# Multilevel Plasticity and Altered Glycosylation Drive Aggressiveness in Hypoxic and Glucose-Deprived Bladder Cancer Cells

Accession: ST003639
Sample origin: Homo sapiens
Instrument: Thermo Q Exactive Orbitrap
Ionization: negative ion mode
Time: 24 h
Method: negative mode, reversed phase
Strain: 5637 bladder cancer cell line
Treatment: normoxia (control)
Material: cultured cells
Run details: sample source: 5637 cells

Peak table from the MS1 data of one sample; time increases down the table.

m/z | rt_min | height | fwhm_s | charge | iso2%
322.842 | 1.18 | 8.0e4 | 6 | - | -
183.887 | 1.18 | 7.9e4 | 17 | - | -
195.897 | 1.18 | 7.6e4 | 8 | - | -
223.822 | 1.18 | 7.4e4 | 6 | - | -
279.794 | 1.18 | 6.9e4 | 6 | - | -
219.863 | 1.20 | 2.5e5 | 15 | - | -
254.854 | 1.20 | 2.2e5 | 15 | - | -
206.840 | 1.20 | 2.1e5 | 13 | - | -
213.873 | 1.20 | 1.3e5 | 42 | - | -
142.951 | 1.20 | 1.3e5 | 57 | - | -
161.856 | 1.20 | 1.3e5 | 31 | - | -
158.892 | 1.20 | 1.0e5 | 13 | - | -
120.898 | 1.20 | 9.7e4 | 51 | - | -
123.877 | 1.20 | 9.4e4 | 10 | - | -
205.830 | 1.20 | 9.0e4 | 10 | - | -
247.859 | 1.20 | 8.7e4 | 14 | - | -
118.930 | 1.20 | 8.3e4 | 8 | - | -
277.770 | 1.20 | 7.5e4 | 5 | - | -
316.733 | 1.20 | 6.8e4 | 5 | - | -
216.899 | 1.22 | 2.5e5 | 20 | - | -
169.874 | 1.22 | 1.8e5 | 52 | - | -
195.907 | 1.22 | 1.0e5 | 8 | - | -
241.893 | 1.24 | 6.0e5 | 12 | - | -
199.899 | 1.24 | 5.7e5 | 13 | - | -
225.898 | 1.24 | 4.5e5 | 9 | - | -
267.849 | 1.24 | 3.7e5 | 43 | - | -
143.883 | 1.24 | 2.5e5 | 15 | - | -
212.939 | 1.24 | 2.0e5 | 81 | - | -
314.737 | 1.24 | 1.8e5 | 8 | - | -
232.915 | 1.24 | 1.7e5 | 58 | - | -
145.880 | 1.24 | 1.7e5 | 15 | - | -
312.740 | 1.24 | 1.4e5 | 9 | - | -
153.912 | 1.24 | 1.1e5 | 44 | - | -
281.856 | 1.24 | 1.1e5 | 6 | - | -
246.927 | 1.24 | 1.0e5 | 13 | - | -
300.829 | 1.24 | 8.7e4 | 8 | - | -
234.912 | 1.24 | 6.8e4 | 6 | - | -
316.825 | 1.24 | 6.3e4 | 5 | - | -
496.946 | 1.26 | 2.6e5 | 10 | - | -
169.907 | 1.26 | 2.2e5 | 45 | - | -
524.941 | 1.26 | 2.1e5 | 10 | - | -
171.020 | 1.26 | 8.7e4 | 49 | - | -
219.051 | 1.26 | 6.8e4 | 19 | - | -
426.024 | 1.28 | 5.1e5 | 6 | - | -
267.945 | 1.28 | 4.4e5 | 4 | - | -
380.001 | 1.28 | 4.1e5 | 5 | - | -
514.912 | 1.28 | 2.1e5 | 6 | - | -
134.017 | 1.28 | 1.3e5 | 6 | - | -
75.008 | 1.28 | 1.0e5 | 49 | - | -
235.942 | 1.28 | 7.2e4 | 14 | - | -
426.037 | 1.30 | 6.9e5 | 5 | - | -
342.046 | 1.30 | 6.5e5 | 5 | - | -
579.029 | 1.30 | 6.4e5 | 12 | 1 | -
174.002 | 1.30 | 6.1e5 | 4 | - | -
233.947 | 1.30 | 5.5e5 | 6 | - | -
148.980 | 1.30 | 5.1e5 | 6 | - | -
208.954 | 1.30 | 4.8e5 | 8 | - | -
444.035 | 1.30 | 4.5e5 | 5 | - | -
223.918 | 1.30 | 4.2e5 | 6 | - | -
217.884 | 1.30 | 3.8e5 | 6 | - | -
234.956 | 1.30 | 3.6e5 | 5 | - | -
241.917 | 1.30 | 3.5e5 | 4 | - | -
386.019 | 1.30 | 3.4e5 | 5 | - | -
273.901 | 1.30 | 3.0e5 | 5 | - | -
169.899 | 1.30 | 3.0e5 | 5 | - | -
224.927 | 1.30 | 2.9e5 | 5 | - | -
211.894 | 1.30 | 2.2e5 | 5 | - | -
203.019 | 1.30 | 2.2e5 | 6 | - | -
176.925 | 1.30 | 2.0e5 | 5 | - | -
171.896 | 1.30 | 2.0e5 | 5 | - | -
260.926 | 1.30 | 1.8e5 | 5 | - | -
149.003 | 1.30 | 1.8e5 | 5 | - | -
631.941 | 1.30 | 1.7e5 | 17 | - | -
390.030 | 1.30 | 1.7e5 | 6 | - | -
286.927 | 1.30 | 1.6e5 | 5 | - | -
166.969 | 1.30 | 1.6e5 | 5 | - | -
251.864 | 1.30 | 1.5e5 | 24 | - | -
203.005 | 1.30 | 1.4e5 | 5 | - | -
409.960 | 1.30 | 1.4e5 | 5 | - | -
113.024 | 1.30 | 1.2e5 | 74 | - | -
394.052 | 1.30 | 1.1e5 | 5 | - | -
233.958 | 1.30 | 1.0e5 | 6 | - | -
283.930 | 1.30 | 7.0e4 | 5 | - | -
198.925 | 1.32 | 1.9e5 | 5 | - | -
270.955 | 1.32 | 1.3e5 | 5 | - | -
226.981 | 1.32 | 1.3e5 | 6 | - | -
317.831 | 1.32 | 8.4e4 | 18 | - | -
169.086 | 1.32 | 5.6e4 | 12 | - | -
101.023 | 1.35 | 2.5e5 | 67 | - | -
196.944 | 1.37 | 1.5e5 | 131 | - | -
172.962 | 1.37 | 1.3e5 | 5 | - | -
208.867 | 1.37 | 9.9e4 | 5 | - | -
71.013 | 1.37 | 9.2e4 | 7 | - | -
138.920 | 1.37 | 9.1e4 | 21 | - | -
181.938 | 1.37 | 7.4e4 | 16 | - | -
202.910 | 1.37 | 6.9e4 | 5 | - | -
265.852 | 1.39 | 5.5e5 | 45 | - | -
221.843 | 1.39 | 5.0e5 | 44 | - | -
222.830 | 1.39 | 2.9e5 | 30 | - | -
224.827 | 1.39 | 2.9e5 | 38 | - | -
254.854 | 1.39 | 1.1e5 | 30 | - | -
226.824 | 1.39 | 1.1e5 | 34 | - | -
185.878 | 1.39 | 7.1e4 | 20 | - | -
227.895 | 1.41 | 1.2e5 | 35 | - | -
206.840 | 1.41 | 1.1e5 | 21 | - | -
142.875 | 1.43 | 9.6e4 | 63 | - | -
325.033 | 1.45 | 6.0e5 | 7 | - | -
198.075 | 1.45 | 4.8e5 | 8 | - | -
265.990 | 1.45 | 4.7e5 | 10 | - | -
206.915 | 1.45 | 4.2e5 | 8 | - | -
260.046 | 1.45 | 4.0e5 | 8 | - | -
429.913 | 1.45 | 4.0e5 | 7 | - | -
255.961 | 1.45 | 3.7e5 | 8 | - | -
393.936 | 1.45 | 3.5e5 | 7 | - | -
392.947 | 1.45 | 3.1e5 | 7 | - | -
218.067 | 1.45 | 3.0e5 | 7 | - | -
257.958 | 1.45 | 2.3e5 | 7 | - | -
401.968 | 1.45 | 2.2e5 | 7 | - | -
174.978 | 1.45 | 2.2e5 | 7 | - | -
327.030 | 1.45 | 2.0e5 | 5 | - | -
275.011 | 1.45 | 1.8e5 | 8 | - | -
387.004 | 1.45 | 1.7e5 | 5 | - | -
250.017 | 1.45 | 1.7e5 | 9 | - | -
267.987 | 1.45 | 1.5e5 | 9 | - | -
218.062 | 1.45 | 1.5e5 | 7 | - | -
188.046 | 1.45 | 1.3e5 | 9 | - | -
99.008 | 1.45 | 1.3e5 | 14 | - | -
275.022 | 1.45 | 1.2e5 | 9 | - | -
292.927 | 1.45 | 1.2e5 | 9 | - | -
290.930 | 1.45 | 1.1e5 | 9 | - | -
190.943 | 1.45 | 1.1e5 | 34 | - | -
244.068 | 1.45 | 9.9e4 | 12 | - | -
328.034 | 1.45 | 9.0e4 | 5 | - | -
178.971 | 1.45 | 8.6e4 | 10 | - | -
327.990 | 1.45 | 8.4e4 | 7 | - | -
282.085 | 1.48 | 7.0e5 | 7 | - | -
391.940 | 1.48 | 6.0e5 | 7 | - | -
413.005 | 1.48 | 4.7e5 | 7 | - | -
204.994 | 1.48 | 4.2e5 | 8 | - | -
397.033 | 1.48 | 4.1e5 | 5 | - | -
427.916 | 1.48 | 3.9e5 | 7 | - | -
216.944 | 1.48 | 3.1e5 | 8 | - | -
268.071 | 1.48 | 2.9e5 | 7 | - | -
411.997 | 1.48 | 2.8e5 | 8 | - | -
355.049 | 1.48 | 2.6e5 | 7 | - | -
312.096 | 1.48 | 2.4e5 | 5 | - | -
402.976 | 1.48 | 2.3e5 | 5 | - | -
387.034 | 1.48 | 2.1e5 | 5 | - | -
200.972 | 1.48 | 1.8e5 | 8 | - | -
352.052 | 1.48 | 1.7e5 | 7 | - | -
241.884 | 1.48 | 1.6e5 | 9 | - | -
236.979 | 1.48 | 1.5e5 | 7 | - | -
366.999 | 1.48 | 1.4e5 | 5 | - | -
73.028 | 1.48 | 1.3e5 | 7 | - | -
208.912 | 1.48 | 1.3e5 | 7 | - | -
279.858 | 1.48 | 1.3e5 | 7 | - | -
383.044 | 1.48 | 1.1e5 | 5 | - | -
315.835 | 1.48 | 1.1e5 | 27 | - | -
185.006 | 1.48 | 8.6e4 | 5 | - | -
162.846 | 1.50 | 9.8e4 | 31 | - | -
223.840 | 1.50 | 8.8e4 | 36 | - | -
178.986 | 1.50 | 6.9e4 | 9 | - | -
163.872 | 1.50 | 6.4e4 | 33 | - | -
160.849 | 1.52 | 1.1e5 | 25 | - | -
125.883 | 1.52 | 8.7e4 | 35 | - | -
189.849 | 1.52 | 5.0e4 | 12 | - | -
229.875 | 1.54 | 5.6e5 | 50 | - | -
153.032 | 1.54 | 3.1e5 | 5 | - | -
231.871 | 1.54 | 1.8e5 | 41 | - | -
125.035 | 1.54 | 1.8e5 | 5 | - | -
462.068 | 1.54 | 1.4e5 | 7 | - | -
161.045 | 1.54 | 1.3e5 | 12 | - | -
124.885 | 1.54 | 1.3e5 | 61 | - | -
187.870 | 1.54 | 7.9e4 | 26 | - | -
202.910 | 1.54 | 5.3e4 | 5 | - | -
264.883 | 1.56 | 1.9e5 | 57 | - | -
174.915 | 1.56 | 6.2e4 | 10 | - | -
163.941 | 1.59 | 1.6e5 | 68 | - | -
277.878 | 1.59 | 8.3e4 | 35 | - | -
310.932 | 1.59 | 6.9e4 | 10 | - | -
359.872 | 1.59 | 6.2e4 | 9 | - | -
179.902 | 1.61 | 3.2e5 | 428 | - | -
160.852 | 1.61 | 2.1e5 | 33 | - | -
275.881 | 1.61 | 2.0e5 | 51 | - | -
162.851 | 1.61 | 1.9e5 | 22 | - | -
150.946 | 1.61 | 1.6e5 | 452 | - | -
234.856 | 1.61 | 1.2e5 | 42 | - | -
226.966 | 1.61 | 1.0e5 | 35 | - | -
378.846 | 1.61 | 8.6e4 | 25 | - | -
96.965 | 1.61 | 8.1e4 | 13 | - | -
195.898 | 1.61 | 8.0e4 | 34 | - | -
164.847 | 1.61 | 7.0e4 | 14 | - | -
209.935 | 1.61 | 6.2e4 | 7 | - | -
179.936 | 1.63 | 5.7e5 | 83 | - | -
235.927 | 1.63 | 4.1e5 | 41 | - | -
152.904 | 1.63 | 1.9e5 | 72 | - | -
232.859 | 1.63 | 1.5e5 | 28 | - | -
248.888 | 1.63 | 1.5e5 | 122 | - | -
318.799 | 1.63 | 9.9e4 | 26 | - | -
198.936 | 1.63 | 8.0e4 | 37 | - | -
297.828 | 1.65 | 3.1e5 | 38 | - | -
225.002 | 1.65 | 2.6e5 | 24 | - | -
281.856 | 1.65 | 1.7e5 | 37 | - | -
308.770 | 1.65 | 1.3e5 | 29 | - | -
248.910 | 1.65 | 1.2e5 | 52 | - | -
289.796 | 1.65 | 1.0e5 | 34 | - | -
252.830 | 1.65 | 6.7e4 | 25 | - | -
247.924 | 1.65 | 5.8e4 | 10 | - | -
184.944 | 1.67 | 4.0e5 | 85 | - | -
162.827 | 1.67 | 1.6e5 | 30 | - | -
306.773 | 1.67 | 1.4e5 | 30 | - | -
288.807 | 1.67 | 1.1e5 | 34 | - | -
316.824 | 1.67 | 1.0e5 | 26 | - | -
262.922 | 1.67 | 1.0e5 | 92 | - | -
246.927 | 1.67 | 9.0e4 | 35 | - | -
216.889 | 1.67 | 8.8e4 | 56 | - | -
242.917 | 1.67 | 8.6e4 | 27 | - | -
249.862 | 1.67 | 6.5e4 | 25 | - | -
301.058 | 1.70 | 3.8e5 | 5 | - | -
226.928 | 1.70 | 3.7e5 | 97 | - | -
160.830 | 1.70 | 1.8e5 | 30 | - | -
178.904 | 1.70 | 1.3e5 | 311 | - | -
96.974 | 1.70 | 1.0e5 | 27 | - | -
134.914 | 1.70 | 9.3e4 | 148 | - | -
261.056 | 1.72 | 5.9e5 | 4 | - | -
131.034 | 1.72 | 5.8e5 | 7 | - | -
174.865 | 1.72 | 2.4e5 | 73 | - | -
162.849 | 1.72 | 1.7e5 | 20 | - | -
129.019 | 1.72 | 1.2e5 | 30 | - | -
204.864 | 1.72 | 1.1e5 | 25 | - | -
219.051 | 1.72 | 8.1e4 | 85 | - | -
189.849 | 1.72 | 7.7e4 | 17 | - | -
208.098 | 1.72 | 6.3e4 | 8 | - | -
122.032 | 1.72 | 6.2e4 | 22 | - | -
142.868 | 1.72 | 6.1e4 | 9 | - | -
524.941 | 1.72 | 5.5e4 | 10 | - | -
238.859 | 1.74 | 2.0e5 | 45 | - | -
160.854 | 1.74 | 1.7e5 | 16 | - | -
178.984 | 1.74 | 1.2e5 | 132 | - | -
189.874 | 1.74 | 8.3e4 | 12 | - | -
290.862 | 1.76 | 8.1e4 | 25 | - | -
325.863 | 1.76 | 7.6e4 | 28 | - | -
315.805 | 1.76 | 7.3e4 | 24 | - | -
145.930 | 1.76 | 7.2e4 | 14 | - | -
237.908 | 1.76 | 5.6e4 | 12 | - | -
115.039 | 1.78 | 6.3e5 | 451 | - | -
205.936 | 1.78 | 1.9e5 | 69 | - | -
252.997 | 1.78 | 1.1e5 | 34 | - | -
316.081 | 1.80 | 4.7e5 | 4 | - | -
286.092 | 1.80 | 4.0e5 | 4 | - | -
178.965 | 1.80 | 2.7e5 | 9 | - | -
117.055 | 1.80 | 2.3e5 | 34 | - | -
187.848 | 1.80 | 2.2e5 | 13 | - | -
409.007 | 1.80 | 2.1e5 | 5 | - | -
174.942 | 1.80 | 1.5e5 | 26 | - | -
189.843 | 1.80 | 1.3e5 | 25 | - | -
96.963 | 1.80 | 1.0e5 | 26 | - | -
375.845 | 1.80 | 9.7e4 | 27 | - | -
113.988 | 1.80 | 7.1e4 | 46 | - | -
112.978 | 1.80 | 6.9e4 | 22 | - | -
194.899 | 1.80 | 6.1e4 | 27 | - | -
179.041 | 1.80 | 5.6e4 | 9 | - | -
272.024 | 1.83 | 3.7e5 | 5 | - | -
208.917 | 1.83 | 2.6e5 | 98 | - | -
88.039 | 1.83 | 1.6e5 | 5 | - | -
376.814 | 1.83 | 6.9e4 | 17 | - | -
185.939 | 1.83 | 5.6e4 | 9 | - | -
328.189 | 1.85 | 3.0e5 | 5 | - | -
306.860 | 1.85 | 1.2e5 | 190 | - | -
309.861 | 1.85 | 1.2e5 | 25 | - | -
295.906 | 1.85 | 1.0e5 | 64 | - | -
305.862 | 1.85 | 9.2e4 | 27 | - | -
135.946 | 1.85 | 9.0e4 | 68 | - | -
330.808 | 1.85 | 8.2e4 | 10 | - | -
314.819 | 1.85 | 7.3e4 | 22 | - | -
263.890 | 1.85 | 7.3e4 | 20 | - | -
205.916 | 1.85 | 6.8e4 | 18 | - | -
210.867 | 1.85 | 6.7e4 | 10 | - | -
264.874 | 1.85 | 6.3e4 | 27 | - | -
291.885 | 1.87 | 3.5e5 | 117 | - | -
224.921 | 1.87 | 2.4e5 | 80 | - | -
174.967 | 1.87 | 1.4e5 | 10 | - | -
211.908 | 1.87 | 1.2e5 | 73 | - | -
137.909 | 1.87 | 9.6e4 | 37 | - | -
226.862 | 1.87 | 8.7e4 | 93 | - | -
242.876 | 1.87 | 8.3e4 | 27 | - | -
183.848 | 1.87 | 8.0e4 | 27 | - | -
307.857 | 1.89 | 6.9e5 | 31 | - | -
178.963 | 1.89 | 3.4e5 | 12 | - | -
245.115 | 1.89 | 3.4e5 | 5 | - | -
174.969 | 1.89 | 1.5e5 | 22 | - | -
99.008 | 1.89 | 1.4e5 | 10 | - | -
227.104 | 1.89 | 1.4e5 | 9 | - | -
180.913 | 1.89 | 1.2e5 | 200 | - | -
187.852 | 1.89 | 1.2e5 | 63 | - | -
187.854 | 1.89 | 1.0e5 | 21 | - | -
243.918 | 1.89 | 9.0e4 | 26 | - | -
146.948 | 1.89 | 8.7e4 | 21 | - | -
238.957 | 1.89 | 7.2e4 | 25 | - | -
247.873 | 1.89 | 7.1e4 | 10 | - | -
290.804 | 1.89 | 6.9e4 | 21 | - | -
112.992 | 1.89 | 6.7e4 | 22 | - | -
175.873 | 1.89 | 5.7e4 | 9 | - | -
178.992 | 1.91 | 2.9e5 | 20 | - | -
187.845 | 1.91 | 2.1e5 | 9 | - | -
226.918 | 1.91 | 1.8e5 | 225 | - | -
218.971 | 1.91 | 1.8e5 | 42 | - | -
240.856 | 1.91 | 1.3e5 | 41 | - | -
294.887 | 1.91 | 1.2e5 | 27 | - | -
299.825 | 1.91 | 1.2e5 | 149 | - | -
214.862 | 1.91 | 1.1e5 | 17 | - | -
190.913 | 1.91 | 1.0e5 | 22 | - | -
146.928 | 1.91 | 9.1e4 | 20 | - | -
268.875 | 1.91 | 7.5e4 | 22 | - | -
308.899 | 1.91 | 7.4e4 | 10 | - | -
257.913 | 1.91 | 6.7e4 | 24 | - | -
197.874 | 1.91 | 6.4e4 | 9 | - | -
218.964 | 1.91 | 6.4e4 | 9 | - | -
161.925 | 1.94 | 1.9e5 | 134 | - | -
267.911 | 1.94 | 1.9e5 | 64 | - | -
87.924 | 1.94 | 1.7e5 | 288 | - | -
285.910 | 1.94 | 1.4e5 | 76 | - | -
150.972 | 1.94 | 1.2e5 | 29 | - | -
189.865 | 1.94 | 1.2e5 | 113 | - | -
279.862 | 1.94 | 1.0e5 | 20 | - | -
184.934 | 1.94 | 1.0e5 | 175 | - | -
456.789 | 1.94 | 8.9e4 | 24 | - | -
284.919 | 1.94 | 7.8e4 | 8 | - | -
311.834 | 1.94 | 7.4e4 | 12 | - | -
174.963 | 1.94 | 6.9e4 | 21 | - | -
196.921 | 1.94 | 6.7e4 | 8 | - | -
267.922 | 1.94 | 6.2e4 | 5 | - | -
349.014 | 1.98 | 5.1e5 | 4 | - | -
134.046 | 1.98 | 2.4e5 | 10 | - | -
159.066 | 1.98 | 7.4e4 | 17 | - | -
268.018 | 2.00 | 6.7e5 | 4 | - | -
342.967 | 2.00 | 6.5e5 | 4 | - | -
377.945 | 2.00 | 6.3e5 | 4 | - | -
312.014 | 2.00 | 5.9e5 | 4 | - | -
255.992 | 2.00 | 5.3e5 | 4 | - | -
317.963 | 2.00 | 5.2e5 | 4 | - | -
134.987 | 2.00 | 4.6e5 | 192 | - | -
283.011 | 2.00 | 3.9e5 | 4 | - | -
296.010 | 2.00 | 3.7e5 | 4 | - | -
411.952 | 2.00 | 3.5e5 | 4 | - | -
294.022 | 2.00 | 3.1e5 | 4 | - | -
341.969 | 2.00 | 3.1e5 | 4 | - | -
319.960 | 2.00 | 3.0e5 | 4 | - | -
314.011 | 2.00 | 2.5e5 | 4 | - | -
335.893 | 2.00 | 1.6e5 | 8 | - | -
326.905 | 2.00 | 1.6e5 | 8 | - | -
134.874 | 2.00 | 1.0e5 | 87 | - | -
187.061 | 2.02 | 1.0e5 | 10 | - | -
162.982 | 2.02 | 8.3e4 | 64 | - | -
258.953 | 2.02 | 7.1e4 | 12 | - | -
246.966 | 2.04 | 2.1e5 | 59 | - | -
256.894 | 2.04 | 8.6e4 | 60 | - | -
176.038 | 2.09 | 3.4e5 | 4 | - | -
216.899 | 2.09 | 7.3e4 | 41 | - | -
259.817 | 2.09 | 6.7e4 | 13 | - | -
205.916 | 2.09 | 6.5e4 | 26 | - | -
196.885 | 2.11 | 3.7e5 | 235 | - | -
189.076 | 2.11 | 9.0e4 | 9 | - | -
311.834 | 2.11 | 7.9e4 | 29 | - | -
281.856 | 2.13 | 1.1e5 | 107 | - | -
165.040 | 2.13 | 6.6e4 | 37 | - | -
149.027 | 2.15 | 5.8e5 | 5 | - | -
257.913 | 2.15 | 8.0e4 | 24 | - | -
174.964 | 2.15 | 7.2e4 | 11 | - | -
101.924 | 2.15 | 7.0e4 | 30 | - | -
299.836 | 2.15 | 6.0e4 | 11 | - | -
198.936 | 2.18 | 7.3e4 | 25 | - | -
195.888 | 2.18 | 6.3e4 | 28 | - | -
299.883 | 2.20 | 6.3e4 | 14 | - | -
289.886 | 2.22 | 9.0e4 | 67 | - | -
217.878 | 2.22 | 8.5e4 | 20 | - | -
375.845 | 2.22 | 7.5e4 | 25 | - | -
240.830 | 2.22 | 6.2e4 | 9 | - | -
356.893 | 2.22 | 5.4e4 | 14 | - | -
359.872 | 2.22 | 5.1e4 | 13 | - | -
424.785 | 2.24 | 5.5e4 | 7 | - | -
326.844 | 2.26 | 7.0e4 | 18 | - | -
218.931 | 2.26 | 6.8e4 | 14 | - | -
324.880 | 2.26 | 5.7e4 | 13 | - | -
297.932 | 2.26 | 5.1e4 | 5 | - | -
103.039 | 2.28 | 1.3e5 | 18 | - | -
201.077 | 2.28 | 1.1e5 | 26 | - | -
243.918 | 2.28 | 9.0e4 | 37 | - | -
190.935 | 2.28 | 7.1e4 | 28 | - | -
437.815 | 2.31 | 1.0e5 | 30 | - | -
152.894 | 2.31 | 7.0e4 | 30 | - | -
289.073 | 2.33 | 3.6e5 | 5 | - | -
243.034 | 2.33 | 9.8e4 | 13 | - | -
305.862 | 2.33 | 9.7e4 | 42 | - | -
326.853 | 2.35 | 2.3e5 | 127 | - | -
214.891 | 2.35 | 1.3e5 | 11 | - | -
226.970 | 2.35 | 8.1e4 | 29 | - | -
289.002 | 2.35 | 6.5e4 | 8 | - | -
145.086 | 2.37 | 2.2e5 | 13 | - | -
137.024 | 2.39 | 1.6e5 | 42 | - | -
